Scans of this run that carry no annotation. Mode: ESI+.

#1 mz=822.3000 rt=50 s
tall [over 30%] | 203.1381
medium [5 to 30%] | 132.1012, 402.1150, 245.0773, 157.1319, 204.1406, 287.0868, 622.0269, 531.1566, 632.2018, 614.1936
short [up to 5%] | 715.2461, 158.0434, 185.1276, 403.1214, 374.1149, 716.2506, 328.1165

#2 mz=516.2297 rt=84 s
tall [over 30%] | 183.1497, 286.1749, 328.1148
medium [5 to 30%] | 211.1398, 231.0596, 185.0548, 203.0658, 70.0653, 310.1047, 196.0590, 184.1530, 189.1234, 185.0908, 329.1151, 413.2062, 213.0884, 330.1213, 173.0961
short [up to 5%] | 287.1789, 282.1068, 143.0408, 213.0509

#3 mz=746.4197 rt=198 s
tall [over 30%] | 169.0962, 746.4204, 337.1856, 297.1919, 129.1009, 141.1008, 240.1350
medium [5 to 30%] | 408.2233, 505.2772, 576.3146, 266.1486, 412.2563, 627.3574, 244.1658, 542.8147, 338.1905, 465.2794, 222.1236, 626.8596, 673.3679, 380.2279, 298.1931

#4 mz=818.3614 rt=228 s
tall [over 30%] | 457.1558, 556.2249, 669.3112, 342.1290
medium [5 to 30%] | 458.1583, 818.3624, 528.2294, 816.3887, 557.2288, 213.0852, 185.0914, 670.3162, 529.2311, 439.1464, 217.1330, 441.1973, 245.1270, 459.1612, 343.1326, 558.2300, 263.1422, 641.3114

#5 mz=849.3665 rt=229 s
tall [over 30%] | 244.0921, 343.1609, 587.2312
medium [5 to 30%] | 216.0974, 700.3146, 344.1478, 472.2043, 849.3661, 229.1179, 245.0845, 588.2325, 672.3204, 701.3158, 226.0817, 201.1229, 358.1593, 326.1349, 199.0699, 473.2010, 263.1418, 507.2114, 315.1676

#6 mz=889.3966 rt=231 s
tall [over 30%] | 627.2611, 342.1292, 441.1983, 740.3467, 628.2656
medium [5 to 30%] | 528.1930, 889.3977, 227.1011, 703.3318, 413.2018, 741.3483, 343.1313, 554.2815, 599.2669, 442.2014, 457.1564, 413.1685, 359.1569, 704.3363, 199.1063, 669.3141, 529.1971

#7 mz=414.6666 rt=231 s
tall [over 30%] | 120.0800, 328.0959
medium [5 to 30%] | 166.0842, 310.1378, 103.0526, 199.1066, 320.0696, 199.0549, 296.1240, 121.0852, 124.0766, 86.0970, 329.0979, 227.1031, 167.0844, 137.0684, 131.0492, 310.0742, 122.0220, 169.1408, 362.0773, 236.1060

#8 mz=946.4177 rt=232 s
tall [over 30%] | 684.2805, 342.1284, 797.3658, 946.4166, 685.2853, 441.1974
medium [5 to 30%] | 798.3698, 585.2153, 703.3317, 457.1552, 666.2723, 343.1314, 413.2032, 554.2804, 567.2033, 227.1020, 442.1986, 470.1854, 556.2232, 686.2891, 656.2873, 704.3373

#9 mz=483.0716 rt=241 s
tall [over 30%] | 325.9502, 347.0563, 483.0720, 348.0602, 383.0094, 332.0336
medium [5 to 30%] | 291.0040, 326.9534, 349.0529, 426.0108, 304.0334, 246.9925, 465.0578, 309.0154, 292.0112, 265.0012, 120.0822, 364.9944, 350.0395, 365.0659, 343.9615, 439.0436

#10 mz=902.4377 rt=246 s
tall [over 30%] | 315.1295, 902.4359, 511.2502, 610.3207, 494.2245
medium [5 to 30%] | 628.3280, 512.2399, 611.3195, 528.2268, 298.1060, 186.0864, 529.2602, 893.9300, 428.2130, 383.1953, 497.2346, 410.2068, 593.2933, 656.3202, 316.1338, 411.1924, 495.2296

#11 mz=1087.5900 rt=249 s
tall [over 30%] | 544.2972, 526.2874, 545.3006
medium [5 to 30%] | 413.2016, 1087.5897, 431.2147, 298.1770, 527.2922, 414.2086, 330.1684, 217.0820, 397.2484, 546.3068
short [up to 5%] | 922.5209, 197.1273, 379.2328, 348.1767, 657.3822, 498.2897

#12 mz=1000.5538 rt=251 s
tall [over 30%] | 544.2971
medium [5 to 30%] | 1000.5588, 545.3032, 439.2485, 326.1695, 344.1804, 298.1783, 201.1237, 835.4896, 457.2646, 213.1577, 853.5085, 411.2573, 836.4847, 458.2688, 657.3820, 440.2547, 379.2308
short [up to 5%] | 554.3093, 397.2428

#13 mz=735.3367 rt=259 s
tall [over 30%] | 457.1748, 735.3379, 439.1660, 356.1272, 199.0879, 552.2504, 570.2573
medium [5 to 30%] | 227.0869, 458.1779, 328.1451, 440.1658, 553.2587, 357.1280, 413.1520, 542.2656, 310.1407, 412.1536, 571.2612, 498.2309, 459.1748, 524.2563, 102.0535

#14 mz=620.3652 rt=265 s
tall [over 30%] | 540.0061, 477.9874
medium [5 to 30%] | 558.0171, 475.9932, 393.9716, 455.9892, 413.9751, 331.9529, 541.0062, 415.9702, 457.9861, 351.9624, 287.9464
short [up to 5%] | 289.9437, 476.9999, 333.9491, 559.0226, 349.9627, 290.9261, 478.9907

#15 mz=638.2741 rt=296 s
tall [over 30%] | 177.0322, 179.0481, 308.0898, 283.1694
medium [5 to 30%] | 285.1826, 592.2692, 636.2580, 306.0785, 233.0579, 317.1563, 162.0219, 130.0487, 561.2292, 231.0421, 145.0590, 288.0635, 638.2713, 593.2701, 301.1281, 180.0508, 131.0426, 309.0954

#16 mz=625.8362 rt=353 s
tall [over 30%] | 623.0329, 622.0288
medium [5 to 30%] | 624.0322, 541.0104, 540.0093
short [up to 5%] | 477.9946, 393.9707, 558.0179, 331.9541, 559.0196

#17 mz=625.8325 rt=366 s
tall [over 30%] | 623.0323, 622.0289
medium [5 to 30%] | 624.0328, 541.0070, 540.0097
short [up to 5%] | 559.0216, 558.0165, 478.9925, 475.9925

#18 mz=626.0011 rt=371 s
tall [over 30%] | 623.0319
medium [5 to 30%] | 622.0283, 624.0333, 541.0101
short [up to 5%] | 540.0078, 559.0232, 477.9923

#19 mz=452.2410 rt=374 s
tall [over 30%] | 452.2419
medium [5 to 30%] | 376.1942, 280.2619, 377.1918, 362.1429

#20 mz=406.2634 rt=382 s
tall [over 30%] | 362.3174, 109.0765, 170.0919, 153.0667, 126.1020
medium [5 to 30%] | 363.3207, 360.3007, 96.0662, 171.0968, 388.2911, 110.0787, 124.0850, 361.3066
short [up to 5%] | 126.0208, 154.0703, 180.1099, 97.0787

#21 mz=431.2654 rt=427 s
tall [over 30%] | 413.2554, 431.2651, 355.2494
medium [5 to 30%] | 414.2570, 356.2511, 381.2296, 216.1496, 326.2274, 337.1898, 327.2112, 120.0552, 243.1576
short [up to 5%] | 309.1958, 344.2350, 382.2291, 230.1665, 415.2642, 327.2575, 217.1487, 404.2513, 229.1452, 301.1657

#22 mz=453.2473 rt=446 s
tall [over 30%] | 453.2479
medium [5 to 30%] | 280.2994, 126.0904, 325.2154, 353.1983

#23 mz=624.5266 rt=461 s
tall [over 30%] | 323.2556, 622.0287
medium [5 to 30%] | 324.2586, 540.0052
short [up to 5%] | 477.9882

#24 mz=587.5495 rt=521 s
tall [over 30%] | 587.5509
medium [5 to 30%] | 584.3997, 325.2127

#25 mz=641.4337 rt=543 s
tall [over 30%] | 641.4351

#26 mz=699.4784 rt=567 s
tall [over 30%] | 699.4794
medium [5 to 30%] | 184.0744

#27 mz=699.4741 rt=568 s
tall [over 30%] | 699.4733
medium [5 to 30%] | 329.2467

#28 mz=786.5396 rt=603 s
tall [over 30%] | 184.0729, 786.5388
medium [5 to 30%] | 185.0711, 605.5572
short [up to 5%] | 216.9210

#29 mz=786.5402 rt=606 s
tall [over 30%] | 184.0724
medium [5 to 30%] | 786.5416, 185.0721
short [up to 5%] | 605.5616, 124.9972, 200.9525, 783.5221

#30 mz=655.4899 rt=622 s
tall [over 30%] | 655.4926
medium [5 to 30%] | 226.9517, 653.4657, 184.8919, 90.9766, 216.9192

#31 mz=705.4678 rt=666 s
tall [over 30%] | 637.4806, 638.4854
medium [5 to 30%] | 639.4874, 158.9634, 216.9180
short [up to 5%] | 226.9533, 200.9509

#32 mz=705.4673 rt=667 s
tall [over 30%] | 637.4806, 638.4844
medium [5 to 30%] | 639.4853

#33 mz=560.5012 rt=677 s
tall [over 30%] | 560.5043
medium [5 to 30%] | 158.9621, 226.9509
short [up to 5%] | 90.9756

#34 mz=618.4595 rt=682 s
tall [over 30%] | 560.5016, 540.0061, 561.5002, 615.5744
medium [5 to 30%] | 558.0228, 477.9913, 616.5851, 216.9219, 475.9862

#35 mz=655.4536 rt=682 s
tall [over 30%] | 587.4672, 588.4700
medium [5 to 30%] | 226.9485, 216.9217, 589.4685, 158.9639, 90.9751

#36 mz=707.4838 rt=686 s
tall [over 30%] | 639.4966, 640.5004
medium [5 to 30%] | 641.4975

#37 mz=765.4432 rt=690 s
tall [over 30%] | 639.4966, 640.5007
medium [5 to 30%] | 641.5086

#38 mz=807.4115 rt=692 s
tall [over 30%] | 639.4971, 640.5016
medium [5 to 30%] | 641.5051

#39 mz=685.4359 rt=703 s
tall [over 30%] | 685.4359

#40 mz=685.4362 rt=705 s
tall [over 30%] | 685.4355
short [up to 5%] | 226.9512

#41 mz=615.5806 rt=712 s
tall [over 30%] | 615.5804
medium [5 to 30%] | 615.4966

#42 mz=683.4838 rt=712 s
tall [over 30%] | 615.4958, 616.5000
medium [5 to 30%] | 617.5048

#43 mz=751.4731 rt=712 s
tall [over 30%] | 615.4967, 616.4993
medium [5 to 30%] | 617.5062

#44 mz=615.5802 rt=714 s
tall [over 30%] | 615.5805, 615.4966

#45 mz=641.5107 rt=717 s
tall [over 30%] | 641.5123
short [up to 5%] | 311.3000

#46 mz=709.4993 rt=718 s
tall [over 30%] | 641.5122, 642.5157
medium [5 to 30%] | 643.5181
short [up to 5%] | 90.9756

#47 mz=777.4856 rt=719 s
tall [over 30%] | 641.5110, 642.5160
medium [5 to 30%] | 643.5168

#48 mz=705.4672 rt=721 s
tall [over 30%] | 641.5116
medium [5 to 30%] | 642.5159, 705.4666

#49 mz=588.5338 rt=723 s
tall [over 30%] | 588.5333, 587.5468

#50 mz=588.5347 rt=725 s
tall [over 30%] | 588.5348
short [up to 5%] | 216.9184

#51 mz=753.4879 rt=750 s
tall [over 30%] | 617.5128, 618.5140
medium [5 to 30%] | 619.5187
short [up to 5%] | 90.9732, 158.9643

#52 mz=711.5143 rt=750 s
tall [over 30%] | 643.5270, 644.5281
medium [5 to 30%] | 645.5394
short [up to 5%] | 709.1545

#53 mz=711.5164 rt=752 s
tall [over 30%] | 643.5291, 644.5309
medium [5 to 30%] | 645.5322

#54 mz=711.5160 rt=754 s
tall [over 30%] | 643.5289, 644.5313
medium [5 to 30%] | 645.5358
short [up to 5%] | 90.9768

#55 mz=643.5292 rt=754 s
tall [over 30%] | 643.5259
short [up to 5%] | 641.3491

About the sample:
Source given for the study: food metagenome
Mass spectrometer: maXis
Preparation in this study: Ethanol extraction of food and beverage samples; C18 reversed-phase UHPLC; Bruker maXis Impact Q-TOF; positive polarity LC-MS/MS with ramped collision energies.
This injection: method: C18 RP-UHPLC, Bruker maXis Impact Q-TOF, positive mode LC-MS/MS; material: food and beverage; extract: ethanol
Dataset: Global Foodomics dataset 3500
Keywords: food
